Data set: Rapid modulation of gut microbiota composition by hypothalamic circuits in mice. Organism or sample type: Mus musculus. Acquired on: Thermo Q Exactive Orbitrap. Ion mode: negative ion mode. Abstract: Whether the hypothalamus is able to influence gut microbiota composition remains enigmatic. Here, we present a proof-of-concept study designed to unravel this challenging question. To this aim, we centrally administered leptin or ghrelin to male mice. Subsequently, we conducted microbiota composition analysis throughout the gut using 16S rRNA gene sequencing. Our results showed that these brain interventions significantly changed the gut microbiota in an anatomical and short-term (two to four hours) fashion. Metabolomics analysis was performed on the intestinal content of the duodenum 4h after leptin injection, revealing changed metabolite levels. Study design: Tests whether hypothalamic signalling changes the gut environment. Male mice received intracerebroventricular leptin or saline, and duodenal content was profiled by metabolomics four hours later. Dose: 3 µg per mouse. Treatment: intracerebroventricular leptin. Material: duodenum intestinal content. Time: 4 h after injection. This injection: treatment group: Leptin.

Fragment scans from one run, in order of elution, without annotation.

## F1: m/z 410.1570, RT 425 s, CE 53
DOMINANT [above 70% of base peak] | 73.0410 410.1607
MAJOR [30-70%] | 58.0296 119.0516 130.0635 130.8905 130.9002 146.9826 154.0649 222.1492 287.9761
MINOR [10-30%] | 80.1123

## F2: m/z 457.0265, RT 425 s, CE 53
DOMINANT [above 70% of base peak] | 297.1136
MAJOR [30-70%] | 50.0516 57.0170 79.9580 91.9903 98.0847 107.0516 113.9236 119.0517 377.0724 381.7864

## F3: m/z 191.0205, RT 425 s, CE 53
DOMINANT [above 70% of base peak] | 71.0141 112.9893
MAJOR [30-70%] | 59.0139 91.9932
MINOR [10-30%] | 55.9825

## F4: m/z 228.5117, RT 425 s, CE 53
DOMINANT [above 70% of base peak] | 68.9959
MAJOR [30-70%] | 79.9578
MINOR [10-30%] | 112.9869
TRACE [below 10%] | 55.9188 83.0006 121.0308 130.0435 143.0514 147.0483 182.9896 220.2723

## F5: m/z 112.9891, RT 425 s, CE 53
DOMINANT [above 70% of base peak] | 68.9959
TRACE [below 10%] | 112.9869

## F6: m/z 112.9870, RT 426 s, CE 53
DOMINANT [above 70% of base peak] | 68.9958
TRACE [below 10%] | 112.9872

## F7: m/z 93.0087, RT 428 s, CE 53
DOMINANT [above 70% of base peak] | 65.0145 93.0104
MAJOR [30-70%] | 52.9169 55.0266 65.9988

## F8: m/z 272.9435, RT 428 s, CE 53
DOMINANT [above 70% of base peak] | 80.9173
TRACE [below 10%] | 91.9914

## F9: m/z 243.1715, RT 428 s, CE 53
DOMINANT [above 70% of base peak] | 91.9921 243.1716
MAJOR [30-70%] | 130.0894
MINOR [10-30%] | 199.1823

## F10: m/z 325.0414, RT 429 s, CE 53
DOMINANT [above 70% of base peak] | 71.0141 91.9881 91.9940 115.0051 133.0157
MAJOR [30-70%] | 87.9826

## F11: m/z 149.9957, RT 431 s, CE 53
DOMINANT [above 70% of base peak] | 86.9077 100.1292 106.0060 149.9959
MAJOR [30-70%] | 57.0869 68.0243 73.0175 75.9303

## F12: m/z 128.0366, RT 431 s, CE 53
DOMINANT [above 70% of base peak] | 128.0369
MINOR [10-30%] | 57.5541 58.8613 85.8212 103.3504 119.9102
TRACE [below 10%] | 61.4835 70.3523 71.5836

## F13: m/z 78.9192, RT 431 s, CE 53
DOMINANT [above 70% of base peak] | 78.9194

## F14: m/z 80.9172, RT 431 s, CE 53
DOMINANT [above 70% of base peak] | 80.9173

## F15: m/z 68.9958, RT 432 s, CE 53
DOMINANT [above 70% of base peak] | 62.7439

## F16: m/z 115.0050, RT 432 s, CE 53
DOMINANT [above 70% of base peak] | 54.6966 57.1677 86.7632 95.8975 104.8794 108.4604

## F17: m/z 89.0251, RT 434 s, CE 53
DOMINANT [above 70% of base peak] | 89.0252
TRACE [below 10%] | 55.0798 71.0141 87.0094

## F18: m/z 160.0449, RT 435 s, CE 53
DOMINANT [above 70% of base peak] | 65.4836 66.8666 85.5061 91.9897 97.7846 109.7316 114.7062 125.5486
MAJOR [30-70%] | 51.1876

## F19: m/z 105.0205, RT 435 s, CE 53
DOMINANT [above 70% of base peak] | 105.0206
MAJOR [30-70%] | 72.9933
MINOR [10-30%] | 59.0139 75.0090

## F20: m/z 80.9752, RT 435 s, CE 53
DOMINANT [above 70% of base peak] | 80.9173

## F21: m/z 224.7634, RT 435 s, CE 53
DOMINANT [above 70% of base peak] | 80.9173
MAJOR [30-70%] | 224.7637
MINOR [10-30%] | 78.9193
TRACE [below 10%] | 57.0594 91.9919 94.0595

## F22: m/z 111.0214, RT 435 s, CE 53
DOMINANT [above 70% of base peak] | 111.0213
MINOR [10-30%] | 76.8911 83.0146 93.9594

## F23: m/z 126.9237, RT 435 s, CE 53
DOMINANT [above 70% of base peak] | 80.9174
MINOR [10-30%] | 82.9466
TRACE [below 10%] | 56.0532 80.0397 91.9911

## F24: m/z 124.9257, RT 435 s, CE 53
DOMINANT [above 70% of base peak] | 78.9192
MINOR [10-30%] | 96.9611
TRACE [below 10%] | 52.0944 58.1859 63.8760 81.6713 83.8198 85.3008 114.0946

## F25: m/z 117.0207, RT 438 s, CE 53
DOMINANT [above 70% of base peak] | 73.0297
MINOR [10-30%] | 117.0210
TRACE [below 10%] | 69.0325 91.9917 99.0099

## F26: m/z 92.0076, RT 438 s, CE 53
DOMINANT [above 70% of base peak] | 51.7539 64.2158 86.5099

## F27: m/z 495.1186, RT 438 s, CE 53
DOMINANT [above 70% of base peak] | 348.0871
MAJOR [30-70%] | 58.0300 74.0253 128.0372 143.0475
MINOR [10-30%] | 65.9742 82.0308 87.0571 91.9899 123.0584 167.0849 390.9556

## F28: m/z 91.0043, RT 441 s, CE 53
DOMINANT [above 70% of base peak] | 60.8207 74.3335 84.6829

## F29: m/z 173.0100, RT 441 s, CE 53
DOMINANT [above 70% of base peak] | 71.0140 112.9897 143.0001
MAJOR [30-70%] | 54.9008 57.0247 68.9985 77.1109 91.9900 96.9941 157.0636

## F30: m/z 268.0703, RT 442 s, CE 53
DOMINANT [above 70% of base peak] | 135.0325 136.0365
MAJOR [30-70%] | 92.0261 93.0295 108.0215 126.0321
MINOR [10-30%] | 65.0144 65.9985 109.0250 127.0361
TRACE [below 10%] | 64.0066 66.0179 67.0020 71.0253 91.9928 93.0233 109.0183

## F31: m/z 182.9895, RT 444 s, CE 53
DOMINANT [above 70% of base peak] | 68.9959
MINOR [10-30%] | 112.9871

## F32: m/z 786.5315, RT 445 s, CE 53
DOMINANT [above 70% of base peak] | 78.9594
MINOR [10-30%] | 283.2646 786.5314
TRACE [below 10%] | 152.9972 279.2338 780.2414

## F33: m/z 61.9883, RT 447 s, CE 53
DOMINANT [above 70% of base peak] | 61.9884

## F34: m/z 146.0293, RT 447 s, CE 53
DOMINANT [above 70% of base peak] | 91.9889
MINOR [10-30%] | 50.1602 59.8449 62.8171 64.9846 71.9028 86.7109 99.7882

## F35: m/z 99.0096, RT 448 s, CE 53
DOMINANT [above 70% of base peak] | 91.9914
MAJOR [30-70%] | 50.0358 60.4191 63.3408 67.2789 71.0139 86.2937

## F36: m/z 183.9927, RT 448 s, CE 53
DOMINANT [above 70% of base peak] | 68.9958
MAJOR [30-70%] | 69.9992
MINOR [10-30%] | 113.9903
TRACE [below 10%] | 50.4349 52.1786 65.5702 66.8427 170.2321

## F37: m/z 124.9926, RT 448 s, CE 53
DOMINANT [above 70% of base peak] | 79.9577
MAJOR [30-70%] | 124.9927
MINOR [10-30%] | 94.9818
TRACE [below 10%] | 91.9879 91.9930 96.9611 106.9820 122.0763

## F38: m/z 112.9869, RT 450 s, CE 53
DOMINANT [above 70% of base peak] | 68.9958
TRACE [below 10%] | 91.9903 112.9872

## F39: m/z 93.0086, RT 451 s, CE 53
DOMINANT [above 70% of base peak] | 65.0145
MAJOR [30-70%] | 64.0066 65.9987 73.0050 77.0198 81.0419 93.0103

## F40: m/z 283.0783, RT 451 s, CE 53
DOMINANT [above 70% of base peak] | 61.9884
MINOR [10-30%] | 91.9900
TRACE [below 10%] | 54.8373 78.1959 82.5858 111.2867 115.8948 121.3927 122.5041 122.5931 197.3917

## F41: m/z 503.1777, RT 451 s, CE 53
DOMINANT [above 70% of base peak] | 166.0632 184.0732
MAJOR [30-70%] | 82.0301 91.9913 119.0517 127.0527 162.0574 388.1150 503.1795
MINOR [10-30%] | 66.0349 119.0187

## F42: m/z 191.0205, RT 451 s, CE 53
DOMINANT [above 70% of base peak] | 71.0141 91.9913 176.1047
MAJOR [30-70%] | 98.0864 112.9896 121.8918

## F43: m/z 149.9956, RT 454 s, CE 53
DOMINANT [above 70% of base peak] | 149.9960
MAJOR [30-70%] | 65.9692 86.5064 113.2741 121.1800

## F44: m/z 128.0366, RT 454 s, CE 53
DOMINANT [above 70% of base peak] | 128.0367
MINOR [10-30%] | 91.9897
TRACE [below 10%] | 65.8824 83.4982 122.3383

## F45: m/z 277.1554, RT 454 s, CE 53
DOMINANT [above 70% of base peak] | 91.9935
MAJOR [30-70%] | 79.9578 91.9872 199.0885
MINOR [10-30%] | 58.0440 60.9114 98.9773 129.1046 129.9937 277.1552

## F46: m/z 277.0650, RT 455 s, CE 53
DOMINANT [above 70% of base peak] | 79.9579
MAJOR [30-70%] | 69.9295 91.9890 172.9763
MINOR [10-30%] | 63.0150

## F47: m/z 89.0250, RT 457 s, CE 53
DOMINANT [above 70% of base peak] | 89.0252
TRACE [below 10%] | 56.9547 71.0140 76.0684 87.0094

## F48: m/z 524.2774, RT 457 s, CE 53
DOMINANT [above 70% of base peak] | 78.9594 524.2781
MINOR [10-30%] | 59.0136 91.9887 91.9940 205.8687 279.1223 299.1714

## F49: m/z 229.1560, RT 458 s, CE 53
DOMINANT [above 70% of base peak] | 68.9959
MAJOR [30-70%] | 112.9870
TRACE [below 10%] | 182.9895

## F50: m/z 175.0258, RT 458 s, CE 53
DOMINANT [above 70% of base peak] | 87.0095 88.0128
MAJOR [30-70%] | 56.1067 57.4986 58.7484 62.4169 68.3518 116.0083 133.6986

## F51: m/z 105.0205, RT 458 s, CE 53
DOMINANT [above 70% of base peak] | 105.0207
MAJOR [30-70%] | 59.0139 72.9933
MINOR [10-30%] | 55.9109 75.0090

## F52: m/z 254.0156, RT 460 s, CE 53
DOMINANT [above 70% of base peak] | 61.9883

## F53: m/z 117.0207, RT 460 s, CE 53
DOMINANT [above 70% of base peak] | 73.0297
MINOR [10-30%] | 117.0208
TRACE [below 10%] | 91.9905 99.0098

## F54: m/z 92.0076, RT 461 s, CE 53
DOMINANT [above 70% of base peak] | 89.0708

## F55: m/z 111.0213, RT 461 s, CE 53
DOMINANT [above 70% of base peak] | 111.0221
MINOR [10-30%] | 67.0871 91.9907

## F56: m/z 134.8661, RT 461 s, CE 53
DOMINANT [above 70% of base peak] | 134.8667
MAJOR [30-70%] | 92.0261
MINOR [10-30%] | 65.0147 89.0251
TRACE [below 10%] | 53.0727 66.0101 75.0090 91.9906 117.0097

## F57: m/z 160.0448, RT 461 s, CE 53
DOMINANT [above 70% of base peak] | 69.4889 76.1792 91.9905 104.2382 110.3007

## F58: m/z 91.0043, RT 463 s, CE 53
DOMINANT [above 70% of base peak] | 50.5240 62.5806

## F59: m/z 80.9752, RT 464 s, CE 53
DOMINANT [above 70% of base peak] | 53.5626

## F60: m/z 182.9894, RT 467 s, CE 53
DOMINANT [above 70% of base peak] | 68.9958
MINOR [10-30%] | 112.9869

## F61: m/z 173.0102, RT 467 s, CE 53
DOMINANT [above 70% of base peak] | 91.9883 91.9946
MAJOR [30-70%] | 99.0107 112.9898 143.0006
MINOR [10-30%] | 63.0939 71.9139

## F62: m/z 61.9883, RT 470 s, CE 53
DOMINANT [above 70% of base peak] | 61.9884

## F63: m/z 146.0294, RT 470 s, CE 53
DOMINANT [above 70% of base peak] | 91.9931
MAJOR [30-70%] | 74.0249 122.8184

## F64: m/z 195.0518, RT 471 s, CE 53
DOMINANT [above 70% of base peak] | 59.0138
MAJOR [30-70%] | 69.0994 91.9911 94.0918 169.1707

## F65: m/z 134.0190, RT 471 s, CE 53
DOMINANT [above 70% of base peak] | 91.9927 107.0376 116.0085
MAJOR [30-70%] | 72.0173 91.9880

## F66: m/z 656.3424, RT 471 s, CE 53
DOMINANT [above 70% of base peak] | 87.0094 91.9917
MINOR [10-30%] | 50.9184 58.9049 71.0138 78.9595 79.9859 88.0125 115.0046 140.1183 175.0266 365.0176 396.4145 397.7820 498.9054

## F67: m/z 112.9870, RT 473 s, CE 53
DOMINANT [above 70% of base peak] | 68.9959
TRACE [below 10%] | 112.9874

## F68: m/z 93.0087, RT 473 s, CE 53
DOMINANT [above 70% of base peak] | 65.0146 93.0105
MAJOR [30-70%] | 55.3022 59.4530

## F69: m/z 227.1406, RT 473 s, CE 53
DOMINANT [above 70% of base peak] | 227.1410
MINOR [10-30%] | 52.9516 71.0140 91.9908 99.0093 112.9894 118.9632 163.1995 183.1522 219.2754

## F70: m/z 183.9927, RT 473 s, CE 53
DOMINANT [above 70% of base peak] | 68.9958
MAJOR [30-70%] | 69.9993
MINOR [10-30%] | 91.9914 113.9904
TRACE [below 10%] | 73.9173 101.9766 103.0182 112.9871 128.1372

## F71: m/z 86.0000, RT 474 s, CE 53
DOMINANT [above 70% of base peak] | 86.0002
MINOR [10-30%] | 72.2839
TRACE [below 10%] | 50.4202 52.5323 56.1888 68.1618

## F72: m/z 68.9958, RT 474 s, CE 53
DOMINANT [above 70% of base peak] | 50.7842 63.4984

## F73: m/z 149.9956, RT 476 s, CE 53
DOMINANT [above 70% of base peak] | 80.9658 149.9955
MAJOR [30-70%] | 106.0061 119.8722

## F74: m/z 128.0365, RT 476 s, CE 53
DOMINANT [above 70% of base peak] | 128.0367
MINOR [10-30%] | 91.9924
TRACE [below 10%] | 60.0373 63.4417 86.8503
